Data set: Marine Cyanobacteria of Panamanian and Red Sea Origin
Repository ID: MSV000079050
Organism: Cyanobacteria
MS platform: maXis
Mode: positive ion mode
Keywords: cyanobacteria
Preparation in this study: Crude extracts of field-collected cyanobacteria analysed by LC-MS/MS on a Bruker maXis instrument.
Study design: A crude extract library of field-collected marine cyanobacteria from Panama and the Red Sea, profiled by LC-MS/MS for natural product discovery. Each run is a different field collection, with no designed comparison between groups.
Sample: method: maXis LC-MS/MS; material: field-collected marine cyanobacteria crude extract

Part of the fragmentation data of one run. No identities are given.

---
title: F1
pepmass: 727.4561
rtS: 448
mass_to_charge: [259.130,419.196,428.179,431.045,612.365,724.513,725.456,727.458]
rel: [48,51,48,36,41,77,49,999]

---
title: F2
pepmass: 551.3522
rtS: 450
mass_to_charge: [156.082,186.083,189.973,226.269,279.159,424.776,465.241,511.099,514.789,535.825,538.277,548.394,548.909,549.331,549.378,551.356]
rel: [99,95,39,55,44,66,71,40,57,62,37,55,59,80,129,999]

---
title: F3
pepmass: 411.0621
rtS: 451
mass_to_charge: [117.068,122.978,124.970,140.052,145.063,153.046,154.047,155.046,181.039,183.041,189.023,252.995,254.000,254.991,255.998,256.988,409.067,411.063]
rel: [165,129,116,322,217,484,151,170,255,139,153,700,120,999,120,350,622,944]

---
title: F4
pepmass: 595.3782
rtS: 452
mass_to_charge: [168.110,200.095,214.118,301.143,317.210,319.228,321.242,335.127,336.131,347.167,509.273,510.281,559.811,592.441,592.883,593.397,595.382]
rel: [28,16,15,26,32,39,18,15,20,35,19,29,28,17,17,18,999]

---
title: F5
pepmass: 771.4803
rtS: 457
mass_to_charge: [361.246,375.253,394.158,421.283,466.274,483.043,538.240,672.362,685.385,767.559,768.504,768.994,769.520,771.485]
rel: [46,56,45,35,36,35,43,34,47,43,44,32,29,999]

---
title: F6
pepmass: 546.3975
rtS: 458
mass_to_charge: [121.059,133.085,135.079,147.082,165.092,191.109,247.205,248.216,294.222,335.267,403.229,465.238,471.254,527.520,529.372,530.380,531.380,546.399]
rel: [100,218,112,116,98,96,161,214,132,167,419,157,149,124,999,490,122,926]

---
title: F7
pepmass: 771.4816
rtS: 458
mass_to_charge: [186.088,190.128,368.124,375.240,447.054,497.155,704.022,767.529,768.533,771.487]
rel: [34,52,39,54,24,39,29,41,35,999]

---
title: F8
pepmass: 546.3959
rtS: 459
mass_to_charge: [147.078,149.095,159.119,163.112,209.117,247.203,271.146,287.145,291.230,309.199,375.265,403.237,425.220,443.295,529.373,530.375,531.366,546.400]
rel: [139,159,106,115,111,276,119,198,130,119,113,374,106,126,954,265,115,999]

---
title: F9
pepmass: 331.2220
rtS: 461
mass_to_charge: [119.090,221.067,240.267,241.278,287.204,329.197,331.225]
rel: [74,76,54,63,67,71,999]

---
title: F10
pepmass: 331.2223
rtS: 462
mass_to_charge: [99.041,169.933,218.120,240.269,307.209,328.696,329.274,331.224]
rel: [55,55,95,54,53,41,60,999]

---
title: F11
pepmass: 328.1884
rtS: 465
mass_to_charge: [121.076,139.047,161.065,167.095,183.103,213.088,227.134,230.133,238.163,311.180,314.710,326.264,328.193]
rel: [283,302,325,217,999,415,269,316,297,198,283,212,867]

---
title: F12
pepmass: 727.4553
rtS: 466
mass_to_charge: [234.115,243.236,288.941,331.225,375.250,376.252,377.253,421.271,463.249,550.649,612.352,613.354,613.389,649.833,705.417,723.509,725.448,727.454]
rel: [55,61,61,72,999,414,96,45,57,70,122,75,65,57,44,51,239,612]

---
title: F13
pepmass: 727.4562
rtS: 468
mass_to_charge: [184.186,222.836,270.149,331.222,340.102,375.126,375.250,376.254,377.255,385.182,479.262,484.685,572.345,612.358,613.376,643.234,725.441,727.458]
rel: [56,66,54,90,55,46,999,332,66,75,56,55,55,164,63,58,273,420]

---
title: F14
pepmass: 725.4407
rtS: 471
mass_to_charge: [154.083,175.118,227.126,288.162,291.234,331.224,359.211,375.120,375.251,376.251,377.258,472.321,612.363,613.362,687.394,721.499,722.510,725.449]
rel: [77,92,84,92,69,113,74,64,999,191,88,67,335,225,73,103,150,605]

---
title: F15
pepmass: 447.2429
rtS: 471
mass_to_charge: [296.676,370.195,427.357,444.338,445.242,445.329,447.248]
rel: [193,200,140,147,133,170,999]

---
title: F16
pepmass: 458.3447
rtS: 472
mass_to_charge: [121.066,133.088,134.096,135.100,179.003,206.996,219.095,227.126,242.978,247.203,291.236,315.180,316.187,433.194,441.322,442.325,443.326,458.349]
rel: [154,110,166,87,106,96,180,79,82,151,150,852,205,94,999,358,75,102]

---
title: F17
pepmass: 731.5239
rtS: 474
mass_to_charge: [375.249,376.253,377.260,416.218,439.283,471.225,483.325,560.799,564.828,581.771,727.465,728.464,729.469,731.523]
rel: [999,574,64,53,53,45,41,58,58,54,92,94,34,616]

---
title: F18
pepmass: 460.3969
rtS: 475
mass_to_charge: [121.065,127.036,133.089,156.073,165.094,178.997,199.095,215.088,219.093,315.180,316.185,337.157,353.196,377.196,441.318,442.328,443.342,460.398]
rel: [57,87,68,73,47,47,88,54,103,305,63,135,59,70,230,63,54,999]

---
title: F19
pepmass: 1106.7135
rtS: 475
mass_to_charge: [201.117,331.220,752.368,1106.719]
rel: [69,80,55,999]

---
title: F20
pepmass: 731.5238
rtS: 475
mass_to_charge: [325.330,331.227,375.251,376.253,377.252,383.211,384.216,453.246,478.261,559.782,561.852,727.317,727.465,728.452,729.461,729.507,731.528]
rel: [37,58,999,377,53,49,36,40,40,41,34,44,80,30,62,66,90]

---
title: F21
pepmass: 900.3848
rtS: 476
mass_to_charge: [172.113,188.142,302.136,361.129,389.127,429.198,446.222,457.192,474.218,543.273,544.276,571.274,572.268,656.251,775.355,872.395,874.390,900.388]
rel: [98,98,155,190,155,199,96,168,99,354,146,211,100,105,150,331,143,999]

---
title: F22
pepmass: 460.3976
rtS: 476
mass_to_charge: [133.087,134.092,144.100,192.166,215.084,265.148,292.232,298.175,315.179,316.184,337.160,397.171,441.319,442.327,443.329,457.360,458.350,460.398]
rel: [51,77,59,47,56,71,59,50,264,62,92,49,243,64,49,48,54,999]

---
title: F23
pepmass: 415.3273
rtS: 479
mass_to_charge: [121.064,154.998,165.089,179.075,189.139,190.124,191.174,198.094,209.183,271.154,272.156,291.190,304.176,387.651,395.344,397.295,413.064,413.256]
rel: [264,230,178,200,378,249,184,181,218,999,673,197,188,227,212,707,191,298]

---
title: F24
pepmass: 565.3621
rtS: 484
mass_to_charge: [111.114,181.049,209.185,281.171,293.173,294.176,295.178,337.210,359.131,386.226,407.259,561.849,562.339,562.446,562.841,563.355,563.853,565.367]
rel: [51,47,67,51,999,257,164,53,45,58,55,160,170,64,146,60,43,276]

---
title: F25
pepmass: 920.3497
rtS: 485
mass_to_charge: [419.281,545.960,561.852,566.952,677.969,678.003,892.349,893.373,894.366,898.388,901.347,920.356]
rel: [25,45,34,30,31,43,131,31,58,35,26,999]

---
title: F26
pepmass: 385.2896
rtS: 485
mass_to_charge: [130.053,136.059,167.106,202.075,324.321,383.250,385.293]
rel: [67,66,68,68,52,91,999]

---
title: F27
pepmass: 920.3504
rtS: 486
mass_to_charge: [336.911,498.668,541.252,562.345,565.955,758.255,789.973,871.396,892.356,893.352,894.374,900.376,902.377,917.573,920.355]
rel: [46,45,30,33,36,43,60,35,115,31,39,59,34,37,999]

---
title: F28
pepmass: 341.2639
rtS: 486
mass_to_charge: [149.131,283.157,302.183,339.175,341.265]
rel: [65,82,56,51,999]

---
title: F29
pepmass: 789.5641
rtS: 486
mass_to_charge: [375.250,387.241,437.319,438.311,471.374,478.304,551.249,578.292,626.272,678.246,773.549,786.505,789.565]
rel: [97,63,181,67,75,80,50,62,75,71,51,83,999]

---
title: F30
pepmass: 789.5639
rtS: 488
mass_to_charge: [313.282,429.309,437.189,437.324,477.148,562.349,592.323,631.269,740.322,786.502,789.567]
rel: [63,66,54,87,75,139,76,78,73,77,999]

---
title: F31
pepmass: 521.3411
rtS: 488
mass_to_charge: [265.159,267.196,286.242,287.153,287.220,289.833,301.166,306.735,353.240,454.672,474.192,518.385,519.371,521.342]
rel: [92,60,74,49,64,72,68,70,64,71,71,83,69,999]

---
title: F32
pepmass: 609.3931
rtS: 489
mass_to_charge: [170.096,172.138,281.159,331.214,332.230,469.170,544.796,606.434,607.452,607.892,609.396]
rel: [94,74,57,55,66,61,57,76,74,74,999]

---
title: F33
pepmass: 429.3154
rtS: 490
mass_to_charge: [109.099,191.138,250.171,271.147,331.229,426.769,427.220,427.300,427.411,429.320]
rel: [56,73,68,154,96,69,47,73,50,999]

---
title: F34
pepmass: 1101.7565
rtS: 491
mass_to_charge: [119.092,168.099,281.189,338.250,409.280,412.281,451.322,495.250,561.850,563.383,564.389,578.396,676.469,677.482,745.483,1084.734,1085.740,1086.746]
rel: [173,217,214,190,208,190,161,182,179,384,179,155,419,179,173,999,612,229]

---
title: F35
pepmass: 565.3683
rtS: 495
mass_to_charge: [218.114,297.240,310.218,341.113,410.186,421.250,465.222,469.167,476.258,479.238,493.238,494.264,538.237,562.356,563.361,565.373]
rel: [83,86,74,49,79,62,60,50,49,97,106,102,50,93,82,999]

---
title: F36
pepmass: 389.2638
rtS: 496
mass_to_charge: [149.021,277.103,283.157,289.134,290.209,291.210,305.224,378.282,387.248,389.266]
rel: [81,37,62,41,60,68,38,55,152,999]

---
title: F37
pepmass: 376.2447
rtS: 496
mass_to_charge: [141.090,143.070,156.074,206.769,243.231,267.182,315.165,321.179,347.106,374.241,376.247]
rel: [77,77,96,86,74,72,57,79,82,93,999]

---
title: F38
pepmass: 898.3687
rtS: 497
mass_to_charge: [172.111,200.085,252.113,285.104,302.132,427.180,428.184,444.206,541.259,542.263,569.253,570.259,643.307,671.303,773.321,870.380,871.382,898.372]
rel: [225,78,75,79,122,714,159,242,891,235,201,110,117,103,98,308,144,999]

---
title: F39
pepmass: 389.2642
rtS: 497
mass_to_charge: [105.066,133.097,139.108,181.046,203.820,234.096,239.097,290.208,291.208,293.173,301.166,342.710,387.249,389.267]
rel: [41,66,49,40,49,100,57,63,32,30,30,48,68,999]

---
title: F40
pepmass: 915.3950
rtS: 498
mass_to_charge: [172.112,302.128,427.181,455.177,468.657,541.263,569.253,698.279,773.319,870.367,871.381,872.412,892.360,893.370,897.888,898.370,899.375,900.372]
rel: [200,142,147,133,115,242,229,127,118,178,167,115,155,126,122,999,457,193]

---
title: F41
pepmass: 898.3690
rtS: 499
mass_to_charge: [172.110,285.103,359.125,427.179,428.178,429.181,444.208,455.172,541.259,542.265,543.260,569.259,570.256,773.321,870.372,871.374,872.380,898.374]
rel: [190,67,66,466,231,66,295,118,596,348,72,276,81,78,162,135,106,999]

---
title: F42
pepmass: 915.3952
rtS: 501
mass_to_charge: [260.098,444.204,454.312,541.255,542.256,543.279,569.252,574.698,643.315,773.309,870.378,892.353,898.379,899.372,900.377,900.924,901.364,911.627]
rel: [150,202,156,358,262,171,174,150,150,179,228,317,999,356,176,161,228,226]

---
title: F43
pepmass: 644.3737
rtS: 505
mass_to_charge: [57.898,105.070,172.130,179.053,260.200,317.208,321.240,345.241,349.179,376.233,424.279,460.189,470.290,484.719,628.454,641.469,642.451,644.375]
rel: [58,55,57,56,90,81,116,193,87,103,86,62,67,58,74,58,66,999]

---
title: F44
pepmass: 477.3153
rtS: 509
mass_to_charge: [123.081,134.972,156.077,189.163,208.134,209.186,215.086,222.108,257.944,331.215,337.163,377.191,409.172,419.228,429.233,448.258,474.410,477.316]
rel: [105,66,68,54,76,114,56,57,81,77,76,97,76,58,77,78,226,999]

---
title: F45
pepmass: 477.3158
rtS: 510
mass_to_charge: [132.974,156.079,163.043,246.172,255.948,257.944,281.186,310.197,336.229,347.219,377.191,411.202,415.293,460.401,474.409,474.917,475.406,477.318]
rel: [51,66,70,56,89,58,59,78,71,60,52,83,63,67,122,64,160,999]

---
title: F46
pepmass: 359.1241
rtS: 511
mass_to_charge: [54.942,116.051,135.112,165.124,171.018,172.113,172.164,173.117,179.120,179.150,181.095,187.061,243.073,245.114,263.241,356.287,357.279,359.126]
rel: [41,241,65,37,39,274,39,46,33,28,38,37,34,36,36,36,26,999]

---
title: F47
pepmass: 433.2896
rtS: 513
mass_to_charge: [265.194,272.055,274.070,292.134,293.145,309.177,311.303,333.166,343.182,395.360,398.736,413.388,430.384,431.264,433.291]
rel: [71,71,68,59,48,47,48,67,69,62,70,59,48,77,999]

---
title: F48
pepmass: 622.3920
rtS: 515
mass_to_charge: [136.119,143.073,147.078,163.078,175.076,192.101,194.092,210.111,236.198,334.244,376.244,398.269,399.268,416.280,417.276,448.305,449.308,620.480]
rel: [97,155,124,137,295,120,89,137,113,138,199,347,110,461,127,999,392,90]

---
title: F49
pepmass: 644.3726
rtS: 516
mass_to_charge: [139.112,185.060,190.123,345.229,376.241,421.216,424.273,426.295,428.283,442.292,452.274,454.289,470.287,471.289,500.816,611.278,616.384,644.376]
rel: [15,22,16,23,16,19,15,26,16,30,40,15,56,40,20,21,22,999]

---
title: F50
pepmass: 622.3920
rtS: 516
mass_to_charge: [115.079,119.085,133.103,147.080,163.075,175.075,189.165,192.102,210.108,224.205,398.270,399.274,416.281,430.290,448.305,449.307,450.301,619.438]
rel: [115,110,112,235,255,508,124,140,200,111,503,154,409,238,999,318,117,94]

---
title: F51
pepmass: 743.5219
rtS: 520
mass_to_charge: [162.067,231.148,265.074,277.132,309.173,343.213,362.192,376.234,388.241,455.288,517.336,519.368,519.416,553.370,677.462,743.526]
rel: [74,83,76,58,66,55,80,58,81,119,88,102,74,83,88,999]

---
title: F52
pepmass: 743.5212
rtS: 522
mass_to_charge: [142.089,273.165,375.255,421.184,493.299,511.370,515.406,535.365,604.819,685.398,711.508,727.447,740.369,743.530]
rel: [77,69,61,46,58,51,63,82,75,68,93,70,67,999]

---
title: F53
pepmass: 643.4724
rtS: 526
mass_to_charge: [137.095,319.227,342.166,360.147,363.237,533.314,549.262,634.356,640.287,641.345,643.476]
rel: [74,46,65,67,49,65,49,82,57,74,999]

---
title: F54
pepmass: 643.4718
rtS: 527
mass_to_charge: [135.078,171.112,177.116,190.123,289.166,336.265,354.208,367.220,398.255,443.254,475.239,560.385,576.840,583.202,640.275,641.206,641.287,643.475]
rel: [35,45,45,39,35,45,47,61,46,37,51,50,35,52,33,40,70,999]

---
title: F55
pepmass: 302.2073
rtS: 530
mass_to_charge: [91.053,105.071,109.104,117.069,121.100,131.086,133.104,135.117,147.116,149.095,173.135,175.148,177.127,183.114,189.131,201.124,215.147,302.208]
rel: [125,196,140,126,378,189,335,196,162,136,125,260,126,147,122,152,140,999]

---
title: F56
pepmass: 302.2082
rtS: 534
mass_to_charge: [105.072,107.085,119.085,121.101,131.083,135.116,145.100,147.116,155.084,157.102,159.115,171.117,173.137,190.166,215.149,221.150,285.219,302.209]
rel: [54,76,80,102,54,110,64,96,51,86,49,59,51,56,49,69,78,999]

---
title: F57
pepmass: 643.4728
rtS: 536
mass_to_charge: [152.107,255.103,272.150,292.991,319.214,319.236,334.165,341.179,342.184,359.194,384.313,398.310,408.233,411.336,596.013,641.259,641.467,643.475]
rel: [6,13,5,6,7,12,5,71,9,9,7,6,6,6,6,9,7,999]

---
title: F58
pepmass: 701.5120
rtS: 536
mass_to_charge: [223.153,226.131,259.082,320.230,341.177,347.250,353.294,369.082,376.173,385.156,416.279,452.345,473.230,561.340,643.471,644.467,701.517]
rel: [21,27,28,20,39,33,16,24,17,23,24,17,22,25,15,24,999]

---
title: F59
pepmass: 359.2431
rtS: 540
mass_to_charge: [107.090,116.117,135.084,177.125,183.072,183.119,187.104,203.139,219.149,245.023,248.156,251.052,313.181,317.185,327.224,356.234,357.282,359.245]
rel: [48,35,61,129,39,54,50,47,47,50,50,41,48,63,53,47,61,999]

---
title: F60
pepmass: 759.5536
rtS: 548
mass_to_charge: [106.966,368.229,368.729,369.211,369.237,369.295,369.744,377.243,538.046,560.349,579.336,651.527,701.521,702.519,732.468,756.517,756.968,759.559]
rel: [18,15,38,20,26,14,17,15,20,16,19,18,65,51,15,15,32,999]

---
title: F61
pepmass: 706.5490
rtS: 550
mass_to_charge: [115.108,186.140,194.117,212.134,221.153,225.188,228.164,251.202,270.211,297.219,325.206,408.294,409.235,482.387,545.419,702.518,703.522,704.525]
rel: [56,74,56,65,53,66,111,56,79,95,93,66,69,56,55,999,875,263]

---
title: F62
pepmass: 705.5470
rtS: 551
mass_to_charge: [95.048,115.112,123.082,137.096,163.106,177.113,186.102,224.213,228.157,245.192,277.213,297.216,300.227,387.361,514.411,701.519,702.519,703.522]
rel: [80,154,87,81,173,98,89,112,81,100,117,104,78,85,80,533,999,476]

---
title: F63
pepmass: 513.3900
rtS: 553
mass_to_charge: [118.109,151.108,163.075,190.087,208.122,219.208,237.218,238.225,253.073,255.225,256.237,388.268,388.368,388.768,389.266,398.326,471.354,474.431]
rel: [95,83,120,89,89,157,254,206,210,96,176,999,90,420,114,93,93,97]

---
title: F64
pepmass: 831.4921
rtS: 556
mass_to_charge: [115.111,125.000,521.411,577.307,577.364,613.298,639.406,640.411,686.365,702.347,719.381,720.380,721.379,810.524,828.483,831.494]
rel: [61,91,80,71,57,57,364,115,82,126,239,136,57,88,77,999]

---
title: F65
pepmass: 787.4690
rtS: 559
mass_to_charge: [313.148,329.198,407.236,489.355,517.202,533.336,549.437,569.283,595.381,596.383,675.347,676.350,732.427,767.495,784.519,787.473]
rel: [63,50,56,52,72,100,54,60,379,182,222,197,69,68,85,999]

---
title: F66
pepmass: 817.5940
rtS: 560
mass_to_charge: [181.124,184.080,185.126,257.222,326.167,397.248,465.338,520.305,563.384,565.380,648.298,724.445,759.557,760.564,761.158,761.588,815.586,817.598]
rel: [31,29,31,45,38,53,24,40,20,59,34,21,160,66,28,23,38,999]

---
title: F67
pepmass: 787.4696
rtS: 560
mass_to_charge: [277.198,309.196,313.217,323.092,367.113,388.751,531.408,533.340,534.339,595.385,596.395,657.339,675.340,676.352,766.484,767.511,785.477,787.474]
rel: [86,90,119,70,94,86,66,119,66,185,118,96,333,90,77,68,104,999]

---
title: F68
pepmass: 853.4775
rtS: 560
mass_to_charge: [121.073,122.093,124.999,159.096,165.091,169.026,213.049,265.006,284.137,336.253,348.122,481.369,734.258,808.004,851.497,851.619,853.480]
rel: [61,82,132,74,78,107,70,117,81,53,82,65,79,53,54,135,999]

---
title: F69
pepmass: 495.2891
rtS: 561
mass_to_charge: [133.061,139.077,161.057,163.067,167.071,183.065,185.083,187.151,190.175,207.066,218.151,225.226,250.147,270.879,337.157,435.281,493.275,495.292]
rel: [55,128,55,52,82,94,48,47,67,81,47,67,58,61,70,71,674,999]

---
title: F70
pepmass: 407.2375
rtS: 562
mass_to_charge: [98.097,107.083,221.135,222.000,307.230,309.213,322.240,369.215,405.261,405.300,407.239]
rel: [71,99,71,67,47,99,45,63,88,77,999]

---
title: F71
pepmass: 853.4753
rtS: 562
mass_to_charge: [121.061,163.110,173.144,247.202,335.088,343.189,361.196,479.340,501.352,807.972,850.403,851.611,853.480]
rel: [87,37,63,47,56,76,38,55,38,81,51,116,999]

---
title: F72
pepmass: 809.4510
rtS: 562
mass_to_charge: [111.079,115.110,124.995,127.073,131.088,137.095,143.082,157.099,169.122,195.138,225.182,279.192,539.402,571.437,572.435,603.463,763.592,809.455]
rel: [125,359,135,136,147,287,106,130,158,166,234,118,141,245,145,158,217,999]

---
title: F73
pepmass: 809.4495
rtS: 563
mass_to_charge: [115.111,137.094,169.119,199.168,225.181,247.167,279.200,363.290,539.409,571.437,603.467,635.491,667.506,763.596,764.590,795.627,807.578,809.456]
rel: [479,199,167,152,297,145,168,130,236,356,189,150,124,289,151,124,131,999]

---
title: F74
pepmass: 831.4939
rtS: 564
mass_to_charge: [184.071,267.134,533.345,535.393,568.318,577.360,593.404,613.313,637.883,639.400,640.407,702.353,702.393,719.362,720.367,808.866,811.512,831.503]
rel: [132,83,69,108,83,148,85,67,92,155,138,80,83,128,63,85,67,999]
